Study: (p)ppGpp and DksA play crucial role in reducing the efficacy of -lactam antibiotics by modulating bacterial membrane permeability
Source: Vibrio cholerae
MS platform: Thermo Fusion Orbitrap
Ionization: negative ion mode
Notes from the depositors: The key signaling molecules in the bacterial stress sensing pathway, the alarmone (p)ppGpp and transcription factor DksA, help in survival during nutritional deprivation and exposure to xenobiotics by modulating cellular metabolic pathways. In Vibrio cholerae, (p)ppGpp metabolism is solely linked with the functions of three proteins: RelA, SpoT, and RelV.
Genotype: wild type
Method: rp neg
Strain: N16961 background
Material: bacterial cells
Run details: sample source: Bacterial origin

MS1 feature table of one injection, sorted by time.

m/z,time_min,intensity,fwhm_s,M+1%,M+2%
563.0322,9.77,3.3e4,46,-,-
526.9950,9.77,3.1e4,41,-,-
663.0262,9.77,3.1e4,37,-,-
523.3043,9.77,2.9e4,12,-,-
509.0042,9.77,2.9e4,43,-,-
553.0113,9.77,2.7e4,59,-,-
489.0162,9.77,2.7e4,43,-,-
539.0136,9.77,2.5e4,41,-,-
568.9867,9.77,2.5e4,41,-,-
494.9886,9.77,2.4e4,39,-,-
422.9878,9.77,2.4e4,43,-,-
695.0325,9.77,2.4e4,37,-,-
627.0451,9.77,2.3e4,34,-,-
607.0205,9.77,2.2e4,46,-,-
599.0333,9.77,2.1e4,37,-,-
657.0358,9.77,2.0e4,30,-,-
591.0265,9.77,2.0e4,41,-,-
625.0294,9.77,2.0e4,41,-,-
711.0272,9.77,2.0e4,37,-,-
515.0313,9.77,1.9e4,36,-,-
398.9872,9.77,1.9e4,21,-,-
607.0011,9.77,1.8e4,37,-,-
672.9922,9.77,1.8e4,34,-,-
671.0331,9.77,1.7e4,30,-,-
483.0265,9.77,1.7e4,69,-,-
609.0542,9.77,1.6e4,27,-,-
402.9807,9.77,1.6e4,30,-,-
673.0304,9.77,1.6e4,34,-,-
675.0264,9.77,1.5e4,36,-,-
170.8708,9.77,1.5e4,37,-,-
657.0546,9.77,1.4e4,18,-,-
459.3272,9.77,1.3e4,7,-,-
643.0016,9.77,1.3e4,37,-,-
543.0073,9.80,3.1e4,41,-,-
434.9872,9.80,3.1e4,39,-,-
538.9957,9.80,2.8e4,39,-,-
558.9828,9.80,2.8e4,37,-,-
559.0015,9.80,2.6e4,43,-,-
560.9984,9.80,2.3e4,52,-,-
593.0052,9.80,2.0e4,61,-,-
567.0269,9.80,2.0e4,50,-,-
580.9870,9.80,1.9e4,43,-,-
667.0014,9.80,1.8e4,34,-,-
556.9866,9.80,1.8e4,29,-,-
571.0386,9.80,1.8e4,30,-,-
608.9986,9.80,1.6e4,34,-,-
547.0379,9.80,1.3e4,12,-,-
131.9442,9.80,1.2e4,7,-,-
506.9889,9.83,3.2e4,37,-,-
520.9857,9.83,3.0e4,37,-,-
513.0174,9.83,2.6e4,80,-,-
609.0177,9.83,2.3e4,52,-,-
681.0167,9.83,2.3e4,45,-,-
733.0293,9.83,2.2e4,37,-,-
474.9822,9.83,1.8e4,52,-,-
713.0234,9.83,1.8e4,41,-,-
527.0314,9.83,1.8e4,14,-,-
661.0663,9.83,1.8e4,30,-,-
570.9832,9.83,1.7e4,34,-,-
631.0026,9.83,1.7e4,61,-,-
751.0200,9.83,1.6e4,32,-,-
512.9794,9.83,1.5e4,21,-,-
682.9960,9.83,1.5e4,9,-,-
603.0449,9.83,1.5e4,21,-,-
701.0232,9.86,3.1e4,39,-,-
249.1531,9.86,3.0e4,9,-,-
157.0117,9.86,3.0e4,125,-,-
528.9917,9.86,2.8e4,37,-,-
577.0114,9.86,2.8e4,52,-,-
527.0140,9.86,2.7e4,61,-,-
500.9796,9.86,2.6e4,41,-,-
571.0018,9.86,2.6e4,45,-,-
532.9859,9.86,2.5e4,39,-,-
617.0239,9.86,2.4e4,43,-,-
593.0234,9.86,2.3e4,52,-,-
697.0116,9.86,2.3e4,30,-,-
488.9796,9.86,2.2e4,45,-,-
602.9887,9.86,2.2e4,34,-,-
629.0047,9.86,2.1e4,48,-,-
576.9924,9.86,2.0e4,37,-,-
635.0145,9.86,2.0e4,46,-,-
679.0567,9.86,2.0e4,32,-,-
667.0210,9.86,1.9e4,41,-,-
620.9983,9.86,1.9e4,37,-,-
625.0113,9.86,1.9e4,54,-,-
719.0136,9.86,1.9e4,39,-,-
565.0282,9.86,1.8e4,32,-,-
649.0302,9.86,1.7e4,41,-,-
614.9892,9.86,1.6e4,32,-,-
631.0396,9.86,1.5e4,25,-,-
704.9983,9.86,1.4e4,27,-,-
646.9956,9.86,1.4e4,30,-,-
524.9804,9.86,1.4e4,23,-,-
615.0265,9.86,1.4e4,12,-,-
727.0388,9.86,1.3e4,21,-,-
685.0104,9.86,1.3e4,29,-,-
653.0235,9.86,1.2e4,9,-,-
507.0068,9.89,3.3e4,41,-,-
378.9810,9.89,3.2e4,9,-,-
687.0075,9.89,3.1e4,39,-,-
